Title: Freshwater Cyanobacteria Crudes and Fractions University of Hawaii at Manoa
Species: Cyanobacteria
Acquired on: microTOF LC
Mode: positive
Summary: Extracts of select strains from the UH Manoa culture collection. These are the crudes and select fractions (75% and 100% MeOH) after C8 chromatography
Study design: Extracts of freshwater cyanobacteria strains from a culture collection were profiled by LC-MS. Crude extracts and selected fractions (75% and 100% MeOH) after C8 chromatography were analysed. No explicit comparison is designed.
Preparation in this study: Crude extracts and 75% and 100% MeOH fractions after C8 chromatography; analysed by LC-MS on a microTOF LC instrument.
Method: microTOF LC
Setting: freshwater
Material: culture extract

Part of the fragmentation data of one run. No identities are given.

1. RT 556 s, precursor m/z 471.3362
strong (>30%): 471.340
medium (5-30%): 469.372 468.463 454.364 452.369 449.770 431.333 430.434 412.272 385.289 267.114 246.914 240.149 215.096
weak (<5%): 469.261 468.367 468.013 456.391 428.267 424.463 401.280 379.431 364.141 355.339 353.383 352.377 352.078

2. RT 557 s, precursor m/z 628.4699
strong (>30%): 628.464 626.643 626.471 625.438 611.465 534.595 348.107 299.143 281.137 225.071
medium (5-30%): 610.423 584.392 571.488 543.391 528.882 522.423 498.345 382.342 345.203 344.181 339.079 335.217 333.198 305.174 279.198 210.077 202.070 161.044

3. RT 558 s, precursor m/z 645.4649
strong (>30%): 645.472 643.457
medium (5-30%): 642.218 641.443 640.910 629.382 592.929 587.468 550.293 520.342 519.370 518.380 461.280 392.227 389.219 377.199 367.213 333.184 331.195 327.154 317.189 315.187 306.149 297.181 265.232 249.153 235.138 224.078

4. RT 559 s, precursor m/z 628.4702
strong (>30%): 628.469 626.450 625.465 296.314 281.133 225.069
medium (5-30%): 626.654 585.532 569.859 548.321 519.629 518.351 423.269 391.293 375.226 348.147 343.180 334.214 314.210 304.222 300.288 291.142 282.143 264.129 259.203 221.140 191.104 170.090

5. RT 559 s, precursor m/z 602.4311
strong (>30%): 602.428
medium (5-30%): 600.416 545.361 493.287 490.312 433.250 225.073
weak (<5%): 599.423 556.261 532.083 491.306 376.166 365.261 345.206 338.328 337.180 325.177 322.135 321.129 319.197 317.151 307.176 299.085 291.179 253.143 242.963 207.062 194.094

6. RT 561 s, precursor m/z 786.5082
strong (>30%): 786.505
medium (5-30%): 784.841 784.537 783.709 783.523 728.505 727.497 726.487 675.430 670.530 668.506 614.492 614.361 613.473 555.336 554.342 351.254 346.156 328.147 318.168 313.278 302.147 301.130 300.157 283.140 272.167 254.150 181.121

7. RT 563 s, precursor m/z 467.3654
strong (>30%): 467.365
weak (<5%): 465.351 465.231 464.346 447.367 428.201 423.820 364.202 361.882 357.265 352.389 285.259

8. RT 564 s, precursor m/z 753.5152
strong (>30%): 753.515
medium (5-30%): 751.513 751.157 621.476 620.479 592.478 495.291
weak (<5%): 750.810 750.536 735.501 733.478 687.027 663.535 655.565 638.486 622.492 603.464 602.477 593.498 585.451 477.284 475.315 380.276 362.264 322.261 281.214 279.086 210.086

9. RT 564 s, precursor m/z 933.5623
strong (>30%): 504.240 503.235
medium (5-30%): 933.574 930.580 621.264 505.242
weak (<5%): 931.571 561.245

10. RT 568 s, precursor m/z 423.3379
strong (>30%): 423.338
weak (<5%): 421.389 421.250 421.090 416.360 383.065 374.110 373.137 309.179 294.189 293.162 284.269 137.099

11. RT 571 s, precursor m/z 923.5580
strong (>30%): 919.571 645.262 641.273 640.280 581.248 580.254 537.217
medium (5-30%): 923.561 920.574 918.569 888.552 887.546 646.262 642.270 639.269 613.236 609.242 608.248 582.256 579.254 567.234 566.241 565.240 553.261 538.227 522.252 505.240 504.240

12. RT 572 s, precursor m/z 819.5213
strong (>30%): 819.519 816.554
medium (5-30%): 817.555 815.550 760.504 759.495 757.528 756.530 699.481 647.374 644.403 587.323 561.958 541.244 540.247 497.236 477.214 441.239 323.105 313.273 305.098 293.176 287.084 286.143 277.101 276.160 259.102 236.116

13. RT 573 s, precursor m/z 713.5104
strong (>30%): 713.504 711.539
medium (5-30%): 710.924 710.479 677.534 669.496 657.493 622.263 536.508 533.393 520.501 510.212 474.384 457.263 433.157 432.261 364.165 318.166 283.099 278.201 276.170 274.158 264.226 249.132 236.136 224.088 167.069 150.120

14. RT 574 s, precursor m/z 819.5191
strong (>30%): 819.510 817.562 816.555
medium (5-30%): 764.489 761.500 760.488 759.492 757.525 756.526 699.492 541.209 540.200 537.227 519.396 362.153 323.105 316.141 287.146 283.112 277.111 265.106 260.096 259.088 249.102 222.982 219.097 213.090 160.115

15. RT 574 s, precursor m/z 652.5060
strong (>30%): 652.504
medium (5-30%): 649.472 648.923 648.485 634.487 631.616 598.468 592.494 578.351 545.354 493.434 375.110 288.260 277.206 276.160 243.918 227.114 217.082 203.104 201.038
weak (<5%): 650.558 650.518 554.353 455.330 370.249 340.160 315.296 231.137

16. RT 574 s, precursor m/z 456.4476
strong (>30%): 456.449
weak (<5%): 454.161 454.038 453.488 453.346 453.129 422.417 330.715 329.302 315.273 315.148 314.289 272.222 258.147 221.168 221.092 193.057

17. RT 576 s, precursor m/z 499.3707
strong (>30%): 499.370 497.406 243.133
medium (5-30%): 462.430 455.316 454.337 315.137 307.254 233.109
weak (<5%): 496.795 495.432 279.880 217.101

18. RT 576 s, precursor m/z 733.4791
strong (>30%): 733.481
medium (5-30%): 731.513 730.518 675.463 673.461 623.474 622.467 561.329 449.212 279.086
weak (<5%): 720.514 674.456 626.835 621.342 618.392 617.396 610.378 598.499 586.481 576.329 337.274 335.147 316.147 298.325 297.096 251.088 233.080 217.082

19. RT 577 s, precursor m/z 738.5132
strong (>30%): 624.465 623.469 622.464
medium (5-30%): 738.517 736.529 735.494 734.484 625.470 586.490
weak (<5%): 626.477 587.498 316.139

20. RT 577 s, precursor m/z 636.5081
strong (>30%): 636.508
medium (5-30%): 634.431 633.457
weak (<5%): 617.454 615.539 589.442 521.301 511.221 492.386 449.256 440.998 391.155 384.331 370.261 356.277 355.195 353.241 335.213 321.269 314.854 310.222 306.116 293.271 292.246 290.831 274.837 272.818 194.885

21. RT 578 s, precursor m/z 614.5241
strong (>30%): 579.526 578.500 296.257
medium (5-30%): 612.592 611.686 611.461 596.519 594.482 530.320 523.647 472.339 450.324 414.322 406.237 350.227 337.130 332.143 327.177 304.196 303.156 300.274 297.252 297.181 283.266 278.241 277.125 267.197 208.104

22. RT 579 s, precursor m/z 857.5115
strong (>30%): 857.510 503.235
medium (5-30%): 855.642 854.635 853.643 852.733 834.233 814.530 813.528 812.758 787.872 693.474 585.220 536.208 505.243 504.827 504.239 492.200 487.223 468.302 458.354 340.231 334.155 328.128 291.173 279.179 150.125 147.105

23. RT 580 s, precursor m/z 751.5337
strong (>30%): 751.536 749.509
medium (5-30%): 749.678 748.521 735.903 689.502 683.039 637.420 636.510 621.460 620.485 618.507 599.310 592.483 554.428 430.169 424.319 380.283 365.176 359.243 355.063 347.132 287.146 282.199 266.989 258.168 223.040 221.149

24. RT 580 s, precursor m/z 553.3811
strong (>30%): 553.381 313.176
medium (5-30%): 551.617 550.618 314.178 263.194

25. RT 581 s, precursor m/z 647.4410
strong (>30%): 647.441
medium (5-30%): 645.501 644.508 536.318 535.312
weak (<5%): 643.480 591.383 587.478 521.359 479.278 477.813 463.267 462.257 444.314 423.193 397.370 394.262 391.306 378.223 367.123 344.240 338.176 318.177 286.143 284.248 229.064 226.106 196.107

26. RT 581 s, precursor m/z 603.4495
strong (>30%): 603.446 291.190
medium (5-30%): 601.446 600.456 599.471 584.453 569.798 567.423 561.354 550.308 490.069 417.336 347.213 342.291 314.278 288.130 230.934 184.136
weak (<5%): 580.868 566.410 510.342 362.100 349.214 345.187 318.177 264.288 153.087 148.089

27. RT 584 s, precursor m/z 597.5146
strong (>30%): 319.217
medium (5-30%): 595.474 320.224
weak (<5%): 561.535 539.239 333.201 327.200 321.226 317.189 159.108

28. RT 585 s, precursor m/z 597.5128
strong (>30%): 319.218
medium (5-30%): 597.512 320.221

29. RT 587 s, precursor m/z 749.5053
strong (>30%): 749.511 747.501 251.088
medium (5-30%): 746.540 745.525 688.474 687.461 685.533 635.367 625.926 576.342 575.344 496.287 495.287 464.204 463.231 435.088 290.140 269.094 263.122 252.089 233.081 205.086
weak (<5%): 636.392 627.442 523.288 237.107 177.986

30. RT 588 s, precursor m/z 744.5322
strong (>30%): 744.534 251.087
medium (5-30%): 742.508 741.538 685.504 684.513 632.414 572.383 520.292 460.252 311.099 308.153 269.098 262.140 205.078
weak (<5%): 740.824 686.509 682.485 635.353 627.467 519.266 491.171 490.309 392.285 388.889 280.152 177.162 155.026

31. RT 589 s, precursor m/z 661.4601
strong (>30%): 661.461
medium (5-30%): 658.494 549.333 489.311
weak (<5%): 659.507 657.488 643.456 625.447 603.446 602.439 601.441 551.333 550.329 546.372 545.355 490.312 438.201 437.211 434.248 427.252 424.739 419.196 403.249 384.239 377.196 225.077 207.066 179.068

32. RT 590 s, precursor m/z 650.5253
strong (>30%): 650.523
medium (5-30%): 648.539 646.457 633.508 589.484 313.265
weak (<5%): 648.479 647.564 647.459 621.897 615.428 561.022 535.869 522.408 503.338 384.052 380.347 366.236 365.651 325.197 278.187 277.217 273.180 270.207 263.159 249.112 232.866 221.102

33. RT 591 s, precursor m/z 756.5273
strong (>30%): 756.529
medium (5-30%): 753.541 697.508 696.495 645.408 644.409 584.375 472.257 320.145 302.132 274.140
weak (<5%): 754.531 754.267 752.543 620.491 585.395 558.066 360.128 321.137 317.170 297.830 293.154 292.141 275.144 247.150 246.153 230.150 228.133

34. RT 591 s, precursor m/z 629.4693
strong (>30%): 629.472
medium (5-30%): 627.486 626.467 351.213 317.202
weak (<5%): 626.653 611.560 609.575 603.484 588.451 585.482 520.428 444.352 376.271 373.228 351.349 349.211 341.219 335.205 333.209 321.289 313.267 311.288 292.267 291.190 283.260 278.144 257.237

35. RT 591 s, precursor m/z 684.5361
strong (>30%): 225.072
medium (5-30%): 682.607 682.173 681.452 645.323 643.495 629.359 597.034 580.561 579.471 460.383 447.378 446.379 444.378 426.245 423.282 402.264 376.382 371.083 355.194 341.313 338.211 285.151 265.201 264.165 226.077 218.117 205.053

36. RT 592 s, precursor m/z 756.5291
strong (>30%): 756.528
medium (5-30%): 754.534 753.537 697.509 696.514 585.392 584.378 472.260 320.145
weak (<5%): 752.536 698.512 663.193 645.400 644.401 532.293 476.259 473.257 454.242 381.296 321.152 302.136 292.154 274.137 256.134 247.147 246.141 228.133 150.112

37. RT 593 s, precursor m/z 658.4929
strong (>30%): 658.499 656.475 601.436 549.328 546.358 489.310 225.071
medium (5-30%): 655.484 642.454 624.466 602.447 547.362 490.345 437.197 426.238 414.320 402.246 387.256 384.248 377.178 370.261 344.241 338.199 298.204 243.072 230.198 207.071 179.062

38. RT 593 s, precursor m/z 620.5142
strong (>30%): 620.514
weak (<5%): 618.438 617.468 603.524 602.491 593.131 585.486 558.010 540.002 477.967 475.972 378.103 374.098 359.255 359.123 351.947 351.015 343.094 340.348 336.218 323.326 316.122 309.998 309.314 289.940 232.905 223.125 184.145

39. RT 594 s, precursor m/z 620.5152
strong (>30%): 620.514
weak (<5%): 618.645 618.461 618.328 617.460 600.433 574.815 571.397 567.503 565.834 540.000 477.994 456.977 455.996 415.976 393.959 342.150 340.269 334.208 331.950 311.946 306.216 304.178 289.929 271.918 269.945 255.257 161.068

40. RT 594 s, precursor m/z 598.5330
strong (>30%): 580.523 314.264 296.257
medium (5-30%): 598.530 596.525 595.406 582.529 581.520 563.500 562.512 557.720 549.277 472.303 462.417 398.325 320.227 319.222 315.262 298.265 297.258 282.231 279.236 278.247 277.199 266.292 254.250 250.248 222.250

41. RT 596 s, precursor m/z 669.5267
strong (>30%): 667.500 666.528 534.402 533.400 446.374 278.185
medium (5-30%): 665.368 651.497 613.832 558.368 556.411 516.379 504.884 459.379 447.365 446.228 416.191 385.243 319.213 280.189 279.195 276.176 260.138 239.123 237.146 208.109 206.086 194.092

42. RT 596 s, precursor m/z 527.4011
strong (>30%): 527.397 243.129
medium (5-30%): 525.867 525.416 491.326 465.327 437.392 418.092 403.774 373.790 280.830 249.032 244.130 242.993 193.092
weak (<5%): 524.421 506.418 306.138 243.908

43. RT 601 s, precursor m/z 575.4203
strong (>30%): 575.422
medium (5-30%): 464.297 463.294
weak (<5%): 573.647 573.419 572.486 571.458 557.404 554.428 531.422 529.425 512.432 493.958 469.310 465.314 464.489 456.296 391.697 351.182 333.177 323.200 319.247 294.167 292.188 279.166 263.201 244.137 242.090

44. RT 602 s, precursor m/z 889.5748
strong (>30%): 889.575 887.559 611.275 610.263
medium (5-30%): 886.919 886.558 885.558 857.541 613.290 612.280 609.256 608.249 607.245 592.250 591.257 581.259 580.234 579.253 575.247 552.266 551.262 549.247 547.242 538.245 537.240 536.227 531.230 459.211

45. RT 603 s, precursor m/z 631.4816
strong (>30%): 631.483
medium (5-30%): 629.508
weak (<5%): 628.529 616.457 572.540 567.731 564.864 545.384 530.364 529.410 478.399 475.308 393.187 382.242 353.228 342.291 335.233 324.358 321.243 319.219 313.261 312.247 310.267 307.176 300.293 292.911 225.215 183.134

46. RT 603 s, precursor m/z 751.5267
strong (>30%): 751.526
weak (<5%): 749.524 748.503 747.570 746.020 736.699 709.368 694.852 655.158 646.603 638.459 635.274 632.506 620.463 510.385 497.287 495.887 495.272 472.727 459.297 409.310 317.245 313.277 300.123 246.083 239.133 232.113 184.067

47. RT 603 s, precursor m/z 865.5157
strong (>30%): 865.513 588.221 587.218
medium (5-30%): 863.566 862.572 861.560 605.224 593.263 592.251 590.227 589.236 583.247 560.227 543.225 499.239 259.094
weak (<5%): 611.260 606.242 515.223 500.242

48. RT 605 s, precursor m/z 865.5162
strong (>30%): 865.519 588.226 587.219
medium (5-30%): 863.574 861.565 589.228 584.259 543.228 533.237 532.205 499.238
weak (<5%): 606.229 605.221 516.249

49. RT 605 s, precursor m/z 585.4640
strong (>30%): 585.464
medium (5-30%): 583.503 558.458 557.509 537.508 530.408 516.397 488.377 475.364 435.381 424.161 387.206 379.245 362.234 343.117 309.213 305.190 301.173 299.163 291.190 287.103 277.125 272.244 264.267 264.132 257.186 222.117 212.105

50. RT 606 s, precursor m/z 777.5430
strong (>30%): 777.542 775.531
medium (5-30%): 775.816 775.185 774.854 774.587 773.601 764.061 761.504 717.443 687.444 664.400 613.832 498.203 358.109 327.177 312.157 293.118 288.119 278.183 267.082 260.745 247.054
weak (<5%): 743.306 357.216 334.657 285.084 237.146

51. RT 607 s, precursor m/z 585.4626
strong (>30%): 585.466
medium (5-30%): 489.336 476.435 475.322 345.211 333.212 330.194 309.370 305.190 301.169 291.189 253.255 250.059 219.097
weak (<5%): 583.457 583.286 570.422 564.424 477.228 467.172 461.225 447.326 430.420 358.205 329.198 324.244 307.165 248.198
